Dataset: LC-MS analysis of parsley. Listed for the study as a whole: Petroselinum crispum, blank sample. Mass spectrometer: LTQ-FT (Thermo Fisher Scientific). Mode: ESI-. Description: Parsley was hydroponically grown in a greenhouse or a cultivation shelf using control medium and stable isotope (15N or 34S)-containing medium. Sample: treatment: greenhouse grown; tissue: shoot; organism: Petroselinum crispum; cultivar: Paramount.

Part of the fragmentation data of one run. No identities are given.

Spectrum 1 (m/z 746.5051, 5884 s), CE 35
255.2673 94
256.2210 17
279.2504 100
280.2852 55
414.9680 31
416.0431 16
483.4385 11
489.5095 18
508.4748 36
509.3179 39
510.4329 33
599.6557 17
682.0443 20
686.3652 17

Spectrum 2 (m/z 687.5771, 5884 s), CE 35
604.0429 6
625.4973 5
641.7319 9
642.6660 100
643.9644 7
644.5831 5
669.3410 7
670.1429 8
671.5617 4

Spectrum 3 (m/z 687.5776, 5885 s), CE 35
641.6297 100
643.0211 8

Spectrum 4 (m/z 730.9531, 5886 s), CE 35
281.0172 33
331.0373 68
361.6673 20
369.0399 31
381.2281 28
382.1301 18
558.3235 20
631.7478 20
669.0363 31
669.8531 32
684.4413 24
687.7332 42
713.0782 100
714.0203 18

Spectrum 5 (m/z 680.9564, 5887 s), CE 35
281.0228 28
331.0589 20
536.0858 20
605.1963 25
616.5502 20
620.5076 34
621.6204 22
623.0151 54
634.3986 21
636.0656 100
636.7573 53
661.1180 42
662.5252 98
663.4316 34

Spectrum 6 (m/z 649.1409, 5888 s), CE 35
587.6400 10
591.4765 5
595.6014 8
603.4476 10
605.1196 100
605.9041 4
613.3204 9
631.2578 30
631.9144 12

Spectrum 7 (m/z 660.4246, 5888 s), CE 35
201.1259 80
279.2606 100
298.2944 6
398.3370 8
453.2797 5
460.7023 5
476.3716 34
555.0991 7
591.5804 6
601.5187 5
613.4574 13
616.4475 9
642.2879 8
643.2099 9

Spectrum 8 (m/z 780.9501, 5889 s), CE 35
280.9767 8
331.1713 9
369.1163 8
551.2094 10
564.2825 9
581.0428 7
662.4396 7
722.6091 8
733.8057 16
735.5013 8
736.4871 11
762.5438 100
763.2489 11
764.0082 9

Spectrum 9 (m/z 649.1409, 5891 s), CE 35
311.2434 7
355.0987 5
565.3441 5
577.6137 6
587.5078 14
589.6093 10
594.4399 8
603.3854 10
605.2600 100
619.5148 4
630.6951 13
631.5948 37
633.6762 7

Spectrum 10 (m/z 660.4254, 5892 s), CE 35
201.1027 100
255.1875 14
261.2924 13
279.2677 85
451.7457 14
457.0742 13
476.2733 54
536.7933 15
599.1522 11
615.7712 13
616.5792 23
641.2089 15
642.3357 16
643.3510 22

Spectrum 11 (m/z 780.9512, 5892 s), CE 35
530.9265 9
535.7204 4
692.8420 5
714.7766 8
760.8749 5
762.6272 100
763.8182 5

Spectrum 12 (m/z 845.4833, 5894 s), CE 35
553.5478 19
681.3914 7
699.4480 100
781.0180 19

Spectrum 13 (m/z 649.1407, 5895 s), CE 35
395.0081 5
519.3338 6
549.0468 5
562.8920 6
586.7136 7
587.7087 17
590.5220 6
591.5880 7
595.4661 17
604.6108 10
605.2269 100
611.3173 6
630.5933 16
631.7060 28

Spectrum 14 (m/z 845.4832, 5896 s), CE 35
535.3783 5
553.4680 17
681.4624 8
699.4512 100
781.0167 12

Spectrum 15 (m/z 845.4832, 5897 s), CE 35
536.4841 5
553.5198 9
554.5990 12
682.5454 6
699.4833 26
700.4518 100

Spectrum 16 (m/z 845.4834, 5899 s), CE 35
553.4558 17
681.5478 6
699.3991 100
780.9435 7

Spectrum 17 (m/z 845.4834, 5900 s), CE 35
535.5166 4
553.4944 10
554.4790 13
682.5080 6
699.4944 29
700.5439 100

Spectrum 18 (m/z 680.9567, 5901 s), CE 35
211.2376 30
331.1779 19
380.9267 46
525.5201 15
535.4504 18
621.6879 21
633.8685 19
635.4501 35
636.4205 68
637.4485 23
641.2037 20
652.6611 17
662.4277 100
663.5201 96

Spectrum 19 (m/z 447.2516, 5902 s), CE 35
279.2612 100

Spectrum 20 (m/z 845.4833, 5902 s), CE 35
553.4139 11
554.4854 15
682.5782 6
699.4379 38
700.4716 100

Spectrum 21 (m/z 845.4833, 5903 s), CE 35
537.6332 5
554.7883 9
555.6160 8
683.4726 10
699.5798 12
700.5054 52
701.5787 100

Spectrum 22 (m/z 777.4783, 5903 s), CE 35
249.2282 43
250.2507 29
291.2024 32
485.1118 74
527.7331 24
687.8696 24
717.6484 32
718.5598 23
733.9908 24
734.7064 28
759.7270 100
760.6713 84
761.7131 28
762.6412 40

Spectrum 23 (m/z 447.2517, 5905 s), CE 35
279.2769 100

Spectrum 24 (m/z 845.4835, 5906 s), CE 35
553.7697 5
554.6168 12
555.5396 12
699.3807 10
700.4514 52
701.5584 100

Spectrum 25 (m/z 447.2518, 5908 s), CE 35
279.2129 100

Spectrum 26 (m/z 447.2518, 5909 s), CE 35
280.2949 100

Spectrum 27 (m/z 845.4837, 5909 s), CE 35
554.6296 10
555.5747 7
683.3854 8
699.4554 6
700.5323 49
701.4764 100

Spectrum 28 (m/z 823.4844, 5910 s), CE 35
268.8082 26
591.9833 29
651.6893 37
707.4803 30
718.8282 45
741.3502 34
777.2729 56
778.9577 60
781.6030 30
786.6125 49
787.6087 48
802.9604 26
804.5400 100
805.5079 44

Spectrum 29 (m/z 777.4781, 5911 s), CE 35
249.2204 24
291.2546 58
523.2181 12
527.2122 26
673.5789 11
685.6488 12
693.0594 25
709.5703 12
712.9564 45
717.5894 19
733.4136 23
757.8582 13
759.3307 100
760.4960 19

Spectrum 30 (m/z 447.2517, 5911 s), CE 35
279.2823 32
280.2274 100

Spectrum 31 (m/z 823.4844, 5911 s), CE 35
408.2477 12
481.1685 10
549.5915 10
562.9973 10
623.8754 14
764.2623 100
765.4841 17
779.8699 15
782.1441 10
787.5663 10
788.7698 23
804.0757 10
805.0887 46
806.0809 19

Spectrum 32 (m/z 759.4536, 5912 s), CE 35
291.3528 10
519.2277 18
675.3298 13
681.1689 57
685.6990 12
693.8986 10
694.9118 10
712.4708 27
713.5132 100
715.6700 10
723.5426 19
731.0513 14
741.1479 19
742.5194 17

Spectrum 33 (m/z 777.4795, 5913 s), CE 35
249.1251 24
291.2526 64
527.2594 27
693.1352 16
696.9925 12
703.6337 15
713.0662 73
715.8295 18
718.1940 28
719.5557 14
733.3190 47
759.5083 100
760.7219 19
761.5735 15

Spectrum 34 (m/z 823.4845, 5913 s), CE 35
343.1771 13
486.0627 8
516.0770 11
655.5823 14
733.6144 11
751.1005 15
764.5076 26
774.5750 15
778.4140 15
780.7292 8
788.4741 48
804.8193 100
805.6063 20
806.5798 21

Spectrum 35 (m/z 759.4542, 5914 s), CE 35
489.4482 9
507.4286 15
617.9618 9
671.4803 11
681.3518 100
697.6281 12
712.5290 42
713.5928 72
715.6012 11
723.5012 18
725.7227 10
741.2599 12
742.0161 33
744.0108 10

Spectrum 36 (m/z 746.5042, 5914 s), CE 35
255.3201 87
256.2145 82
280.3019 61
326.3250 23
415.1360 53
489.3414 29
507.6693 30
509.0822 56
510.4359 100
682.0608 92
686.2054 42
699.9317 25
701.6569 56
702.5744 22

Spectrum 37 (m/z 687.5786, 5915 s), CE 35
641.6110 6
642.7200 100
644.6765 6
670.3127 5
671.6884 5

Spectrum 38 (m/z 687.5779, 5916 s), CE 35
641.6436 100
643.0843 11
669.5462 7

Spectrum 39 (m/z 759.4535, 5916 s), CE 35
357.4399 10
527.6066 12
607.0826 10
655.1070 20
681.1771 61
695.0990 12
702.7994 12
709.4345 7
712.3998 47
713.4343 100
715.6418 11
729.9645 9
741.5837 18
744.9216 14

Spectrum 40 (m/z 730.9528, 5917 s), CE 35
219.0576 28
281.0695 61
331.0476 50
381.0817 100
430.9597 58
551.5967 27
620.4853 32
669.9249 40
680.5932 41
684.6274 50
688.0824 41
712.3833 94
713.4578 55
714.6927 32

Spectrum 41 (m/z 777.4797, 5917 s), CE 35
291.3025 36
309.0518 18
484.9946 18
663.2493 18
693.0469 21
713.1157 76
717.3357 20
719.1169 19
731.6741 39
732.9691 47
740.5978 25
758.8334 51
759.7016 100
761.5923 21

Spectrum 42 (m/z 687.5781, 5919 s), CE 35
626.3434 4
641.6902 100
643.3375 10
669.3967 11

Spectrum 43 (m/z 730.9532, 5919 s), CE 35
268.9475 18
281.1228 41
331.1859 23
380.9396 19
439.5187 11
481.1438 22
530.9194 16
669.7652 13
676.4279 20
686.5609 15
711.0815 22
712.7068 30
713.6373 100
715.6475 23

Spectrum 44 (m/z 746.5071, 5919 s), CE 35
255.2976 96
256.2088 29
279.2169 100
280.3129 35
391.1003 18
414.9784 32
489.3100 17
507.3522 21
508.2672 16
509.3315 51
510.3791 32
600.3908 33
686.3074 31
701.7812 21

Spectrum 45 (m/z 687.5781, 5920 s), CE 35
642.6389 100
644.2598 5
670.1668 4

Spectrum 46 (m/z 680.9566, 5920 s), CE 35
380.1185 43
478.5540 28
564.5938 40
618.4319 39
620.2942 95
621.6136 100
622.7667 39
636.5145 88
637.3808 34
638.2319 39
643.6146 32
662.4328 91
663.1080 65
663.7662 54

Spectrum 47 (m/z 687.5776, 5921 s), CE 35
641.7352 100
643.2952 7
669.5455 9

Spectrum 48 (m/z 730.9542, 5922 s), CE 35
219.0633 35
268.9919 32
331.0339 59
381.1617 50
431.1960 55
450.7503 24
531.0213 37
573.5019 40
685.1921 42
686.4847 99
687.5453 51
711.1998 61
712.5335 30
713.4287 100

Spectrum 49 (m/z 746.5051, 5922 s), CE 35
255.2318 84
279.3138 100
280.2211 41
326.2823 16
415.3165 26
416.2469 16
508.5912 24
509.2233 49
510.3414 29
584.7993 16
599.5540 17
682.0571 44
686.4091 55
728.0422 18

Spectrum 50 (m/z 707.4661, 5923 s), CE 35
277.2399 81
278.2123 15
279.2769 100
280.2525 25
447.2833 8
592.8483 8
646.4582 7
648.5677 7
649.6675 9
663.8713 11
674.7779 27
689.5353 74
690.4037 25
691.5551 9

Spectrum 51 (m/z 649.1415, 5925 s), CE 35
565.1233 13
587.3376 14
591.5281 12
593.4357 6
594.3071 6
603.4280 11
604.6084 15
605.4177 100
607.2664 7
619.7422 4
630.6324 13
631.5382 44

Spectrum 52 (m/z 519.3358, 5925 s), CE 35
265.0563 16
475.3162 40
476.3915 14
501.4233 100
502.4476 40
503.3647 38
504.3690 15

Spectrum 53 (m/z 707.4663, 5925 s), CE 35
277.2000 65
278.3033 25
279.3048 100
280.2709 32
445.3907 7
448.3684 16
647.1428 9
648.7967 8
654.4177 12
663.7966 26
673.6087 7
689.5975 73
690.7036 23
691.3964 7

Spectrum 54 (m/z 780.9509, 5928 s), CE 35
281.0868 8
381.0305 13
431.0583 9
531.0648 8
581.1971 7
620.6000 7
622.4778 7
676.8701 11
722.4612 9
736.3187 8
737.2180 11
760.9819 7
762.4933 100
763.4429 10

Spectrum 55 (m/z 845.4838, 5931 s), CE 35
535.5389 4
553.5493 18
681.5809 9
699.4794 100
780.9714 49

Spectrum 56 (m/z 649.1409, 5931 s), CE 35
587.6755 23
589.1487 8
591.3986 9
601.7894 6
602.8160 8
603.7354 9
605.1033 100
605.8124 13
613.0980 9
613.7064 5
631.0349 20
631.7568 31
633.3761 6
649.1432 7

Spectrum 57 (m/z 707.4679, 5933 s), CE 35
211.1226 5
277.3313 76
279.2294 100
445.2514 9
447.4448 10
645.6440 8
647.4080 10
649.8547 7
660.9690 11
663.1369 14
663.9124 5
688.2405 6
688.8467 15
689.6625 24

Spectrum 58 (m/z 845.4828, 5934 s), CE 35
535.4190 4
553.5296 20
699.4807 100
780.9120 51
825.0811 6

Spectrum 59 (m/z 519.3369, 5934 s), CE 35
265.0947 11
475.3132 34
476.3675 11
477.2485 4
501.4050 100
502.4188 38
503.3608 43
504.5205 11

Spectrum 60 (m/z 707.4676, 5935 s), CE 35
211.1548 11
277.2801 94
279.2742 100
429.2260 7
445.2291 20
447.2770 19
621.2108 8
645.6450 14
647.3989 9
649.9350 5
662.5372 5
663.3503 14
688.7191 14
689.5815 44

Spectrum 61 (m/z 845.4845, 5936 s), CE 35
535.4855 4
553.4763 10
681.5568 5
699.4722 100
781.0071 64
801.1471 4
824.9123 4
827.6620 6

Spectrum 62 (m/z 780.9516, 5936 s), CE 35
280.9408 9
330.9611 12
381.1663 7
430.9952 10
587.9158 7
635.3257 7
681.1323 6
708.8102 6
720.3995 6
722.1600 11
723.0300 7
737.4404 7
762.5273 100
763.4059 20

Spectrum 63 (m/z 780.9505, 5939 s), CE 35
254.0993 5
281.0376 5
425.4495 4
531.0994 5
719.5640 6
722.7060 6
734.3637 8
735.3867 5
736.3664 6
762.5560 100
763.5512 22

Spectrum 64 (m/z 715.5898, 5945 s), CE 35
461.3867 37
669.6052 5
699.6838 100

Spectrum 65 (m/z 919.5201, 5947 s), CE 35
413.2697 9
431.3694 9
487.3493 11
505.3630 15
755.4800 5
773.5110 100

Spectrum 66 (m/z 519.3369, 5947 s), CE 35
265.1238 11
475.3625 28
476.2837 14
501.3834 100
502.4329 30
503.3834 27
504.3644 10

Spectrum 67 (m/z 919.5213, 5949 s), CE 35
413.2722 7
431.2827 6
487.3040 9
505.3228 22
755.4370 5
773.5157 100

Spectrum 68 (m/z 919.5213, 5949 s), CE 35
413.3636 4
414.2864 4
431.3388 8
432.2753 5
487.3432 7
488.4213 9
505.2699 10
506.4235 12
756.5170 9
773.6655 34
774.4558 100

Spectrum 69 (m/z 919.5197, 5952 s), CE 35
413.3407 6
431.4003 8
487.3965 12
505.3169 21
755.4686 6
773.4374 100

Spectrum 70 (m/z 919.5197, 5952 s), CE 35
413.3015 4
431.4425 5
432.4243 4
487.4790 10
505.3571 13
506.3602 9
773.4001 25
774.5307 100

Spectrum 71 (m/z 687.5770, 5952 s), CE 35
641.6365 100
669.4297 5

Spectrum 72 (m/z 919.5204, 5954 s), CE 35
431.2704 7
487.4043 7
488.4488 5
505.3900 14
506.4573 10
756.3917 6
773.4076 23
774.4739 100

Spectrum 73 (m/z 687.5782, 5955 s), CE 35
641.6350 100
643.2701 7
669.4942 7

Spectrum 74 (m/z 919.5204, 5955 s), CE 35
414.3127 8
487.4645 5
488.4644 10
489.3550 6
505.3757 13
506.2463 9
507.4030 11
757.4933 5
773.9108 16
774.6378 35
775.5440 100

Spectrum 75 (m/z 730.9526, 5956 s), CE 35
219.0872 34
269.0473 30
280.9655 45
331.0915 35
381.0416 26
431.1747 42
530.9803 59
648.3932 26
684.2180 32
686.6003 35
687.4393 46
711.2092 28
712.7744 100
713.7520 51

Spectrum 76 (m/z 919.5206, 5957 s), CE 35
487.3957 6
488.4121 5
505.3475 6
506.2943 7
507.3673 9
757.3700 7
774.5620 46
775.5452 100

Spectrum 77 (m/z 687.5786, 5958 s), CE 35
641.6461 100
643.1193 4
669.3058 7

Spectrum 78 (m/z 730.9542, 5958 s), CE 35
281.1485 28
312.3080 20
333.0468 22
351.1477 32
354.1793 22
467.2012 18
477.2004 22
531.1415 31
685.6021 20
695.6263 24
702.0693 20
710.9061 29
713.1404 100
715.7499 22

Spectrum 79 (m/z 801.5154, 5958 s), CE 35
313.3529 10
413.3114 53
431.3497 20
487.3773 89
505.3835 100
727.5428 13

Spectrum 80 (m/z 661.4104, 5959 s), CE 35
540.6420 18
557.5209 7
575.9977 8
585.6438 7
598.2834 27
599.4180 7
603.5303 13
605.9889 9
616.4119 100
617.7978 41
618.6765 7
643.0375 21
644.0148 10
644.7264 10

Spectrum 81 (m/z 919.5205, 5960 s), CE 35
413.8759 7
431.4122 4
432.3602 4
487.5108 6
488.4087 7
489.3680 4
505.3853 9
506.3401 7
507.4041 10
757.3250 6
773.5804 11
774.5583 41
775.5298 100

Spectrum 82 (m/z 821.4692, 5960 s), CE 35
253.1663 22
289.1382 75
402.7819 44
636.2230 21
660.1060 21
731.5716 22
740.9586 25
757.1564 50
761.7141 59
774.6141 100
775.4758 88
777.1475 74
802.8217 98
803.7382 60

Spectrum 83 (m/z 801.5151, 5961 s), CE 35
413.3989 57
431.2838 32
487.4147 91
505.3248 100
709.6187 5
727.4537 10

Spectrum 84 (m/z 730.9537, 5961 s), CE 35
281.0914 26
331.0919 54
369.1106 20
381.0020 27
441.0070 34
481.0017 28
496.3826 32
546.5254 22
610.8683 25
669.8121 20
684.2814 21
687.7162 48
711.0289 87
713.4645 100

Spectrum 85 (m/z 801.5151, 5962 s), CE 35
269.3395 7
314.2135 9
413.3370 35
414.3988 44
431.3752 45
432.3517 22
487.3952 93
488.3837 100
489.3316 12
505.4459 92
506.4050 75
709.5490 8
710.3225 6
728.5016 8

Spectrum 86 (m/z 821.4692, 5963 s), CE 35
289.2751 50
507.2974 35
525.1957 24
663.9772 21
675.0862 12
705.4540 21
709.4243 18
757.3047 38
762.6466 20
763.4562 49
775.1420 100
776.1536 21
802.9641 36
803.6686 17

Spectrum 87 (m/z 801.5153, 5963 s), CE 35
313.3257 8
413.3428 55
431.3785 29
487.3201 95
505.4046 100
727.5043 8

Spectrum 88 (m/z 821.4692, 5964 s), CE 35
289.2157 41
290.3439 36
311.2726 23
491.5041 31
533.6107 21
702.5050 24
718.3300 30
761.9630 35
764.2533 23
776.3392 100
786.6917 46
802.9669 21
803.6981 72
804.7001 49

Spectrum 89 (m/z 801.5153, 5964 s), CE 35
313.2870 8
314.0902 14
413.3006 49
414.3384 48
431.3387 22
432.2922 27
487.2283 75
488.4375 100
505.2851 69
506.3998 94
727.7241 10
728.4733 14
756.4247 10
757.6718 6

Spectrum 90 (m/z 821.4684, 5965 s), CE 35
249.1025 16
269.1019 11
289.1154 52
307.1364 23
507.3214 15
525.1952 27
757.2319 37
760.8298 28
775.1650 100
777.8516 10
783.3836 12
786.6313 13
802.7526 39
803.6667 25

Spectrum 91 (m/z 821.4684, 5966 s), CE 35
249.2993 16
308.2764 17
448.2353 12
579.3933 21
621.9179 10
689.8019 11
758.2356 19
762.0234 28
762.7961 16
764.2073 15
776.2731 100
786.9721 23
803.6240 19
804.4359 53
